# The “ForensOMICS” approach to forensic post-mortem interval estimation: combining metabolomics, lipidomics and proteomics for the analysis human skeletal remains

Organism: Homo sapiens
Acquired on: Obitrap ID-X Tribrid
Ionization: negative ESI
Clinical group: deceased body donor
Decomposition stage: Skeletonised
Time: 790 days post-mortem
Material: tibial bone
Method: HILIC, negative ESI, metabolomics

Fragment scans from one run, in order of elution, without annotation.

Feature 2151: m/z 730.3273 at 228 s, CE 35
100.934  61; 115.921  41; 158.976  27; 348.886  25; 383.880  25; 462.288  99; 493.333  24; 552.338  64; 594.385  64; 684.436  100

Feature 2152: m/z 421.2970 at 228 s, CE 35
76.024  30; 82.060  30; 89.024  100; 148.956  44; 161.984  31; 281.151  35; 357.282  66

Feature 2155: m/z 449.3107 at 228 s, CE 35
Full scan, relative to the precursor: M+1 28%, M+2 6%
66.888  9; 68.086  10; 149.047  10; 178.947  10; 244.862  11; 265.273  10; 337.346  25; 368.892  11; 383.351  100

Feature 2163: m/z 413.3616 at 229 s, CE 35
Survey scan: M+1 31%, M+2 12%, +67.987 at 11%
68.995  11; 75.008  8; 112.985  28; 234.006  9; 282.697  8; 413.362  100

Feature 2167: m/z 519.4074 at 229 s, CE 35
80.993  8; 153.190  8; 255.310  8; 309.338  9; 337.346  13; 339.231  8; 383.352  60; 451.339  31; 519.407  100

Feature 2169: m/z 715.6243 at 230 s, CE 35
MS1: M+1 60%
134.928  5; 232.747  7; 337.348  20; 375.133  6; 383.354  100; 686.782  5

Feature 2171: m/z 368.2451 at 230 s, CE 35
147.877  12; 183.050  14; 199.045  28; 224.076  57; 296.097  68; 324.092  100

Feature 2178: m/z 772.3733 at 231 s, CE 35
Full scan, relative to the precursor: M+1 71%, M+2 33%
100.933  98; 115.920  86; 127.885  50; 133.858  47; 134.835  44; 158.975  100; 186.204  55; 507.481  61; 520.773  70; 595.382  79

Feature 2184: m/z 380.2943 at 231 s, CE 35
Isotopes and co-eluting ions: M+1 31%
133.101  6; 134.134  6; 143.037  7; 151.025  6; 165.858  6; 174.955  9; 284.090  6; 307.893  6; 380.294  100

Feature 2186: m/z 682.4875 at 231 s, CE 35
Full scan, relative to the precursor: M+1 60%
102.088  7; 114.980  8; 167.053  7; 232.043  8; 337.346  23; 383.351  100; 660.716  8

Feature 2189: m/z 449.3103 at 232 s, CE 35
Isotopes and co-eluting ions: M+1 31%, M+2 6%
337.346  38; 383.351  100

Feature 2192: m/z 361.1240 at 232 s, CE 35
61.988  100; 71.101  9; 211.128  9; 217.235  8

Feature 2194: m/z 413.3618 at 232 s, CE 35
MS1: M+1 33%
68.995  16; 94.877  9; 112.985  23; 140.069  9; 141.919  11; 162.038  10; 187.041  10; 365.804  11; 369.182  11; 413.362  100

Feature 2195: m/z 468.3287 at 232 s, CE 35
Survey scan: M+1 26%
119.000  18; 126.962  16; 137.025  14; 141.986  16; 149.159  16; 174.806  17; 174.882  15; 299.097  16; 383.352  44; 468.329  100

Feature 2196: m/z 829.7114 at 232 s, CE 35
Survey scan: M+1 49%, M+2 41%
116.004  6; 148.000  6; 151.148  6; 196.823  8; 337.345  20; 383.351  100

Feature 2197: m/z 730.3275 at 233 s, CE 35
100.934  42; 158.976  68; 320.860  23; 320.955  25; 414.066  24; 462.289  63; 552.337  45; 594.385  77; 649.582  26; 684.436  100

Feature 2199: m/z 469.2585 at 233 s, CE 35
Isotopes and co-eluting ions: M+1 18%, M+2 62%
68.008  29; 97.938  35; 112.985  100; 126.027  32; 151.053  31; 315.062  34; 333.072  79; 349.423  32; 423.121  78; 452.162  32

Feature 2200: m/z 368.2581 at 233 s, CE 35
116.050  46; 179.019  10; 183.050  13; 199.044  31; 224.076  48; 266.013  15; 292.261  11; 296.097  41; 324.092  69; 368.258  100

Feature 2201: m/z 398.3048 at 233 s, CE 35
115.903  13; 128.951  14; 177.017  13; 398.305  100

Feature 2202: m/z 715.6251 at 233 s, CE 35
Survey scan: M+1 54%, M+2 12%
84.880  4; 337.348  25; 383.354  100

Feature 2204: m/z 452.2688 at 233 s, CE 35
75.091  11; 105.037  13; 273.311  11; 299.802  11; 338.350  36; 384.355  100

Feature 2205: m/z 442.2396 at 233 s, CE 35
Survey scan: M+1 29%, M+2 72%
166.041  90; 266.236  100; 283.160  100; 312.166  89

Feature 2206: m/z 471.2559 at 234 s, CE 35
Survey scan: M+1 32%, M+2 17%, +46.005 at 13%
71.075  80; 80.966  77; 139.006  100; 301.976  85; 331.352  86; 342.880  92; 428.704  81

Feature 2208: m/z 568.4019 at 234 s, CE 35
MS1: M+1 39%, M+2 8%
100.933  18; 115.920  10; 158.975  21; 337.346  28; 383.351  100

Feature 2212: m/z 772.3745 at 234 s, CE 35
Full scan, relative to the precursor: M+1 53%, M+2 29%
100.933  63; 115.920  50; 158.975  86; 261.136  35; 462.284  68; 538.574  38; 548.252  43; 594.383  100; 616.046  40; 726.478  74

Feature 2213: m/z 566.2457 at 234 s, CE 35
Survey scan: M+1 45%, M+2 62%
100.933  100; 115.920  48; 144.061  7; 158.975  91; 217.909  7; 316.109  8; 395.941  10; 489.981  8; 501.000  8

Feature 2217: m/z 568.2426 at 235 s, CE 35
100.933  33; 115.920  15; 158.975  30; 337.346  26; 383.351  100

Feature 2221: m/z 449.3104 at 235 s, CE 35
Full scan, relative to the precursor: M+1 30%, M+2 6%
337.346  36; 383.351  100

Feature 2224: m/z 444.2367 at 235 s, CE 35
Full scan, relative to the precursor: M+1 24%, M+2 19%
76.286  18; 99.631  19; 101.822  19; 122.378  19; 134.361  21; 166.408  19; 173.277  20; 173.402  100; 173.412  65; 180.788  19

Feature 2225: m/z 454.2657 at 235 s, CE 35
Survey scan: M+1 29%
179.120  89; 228.935  77; 309.036  81; 371.220  100
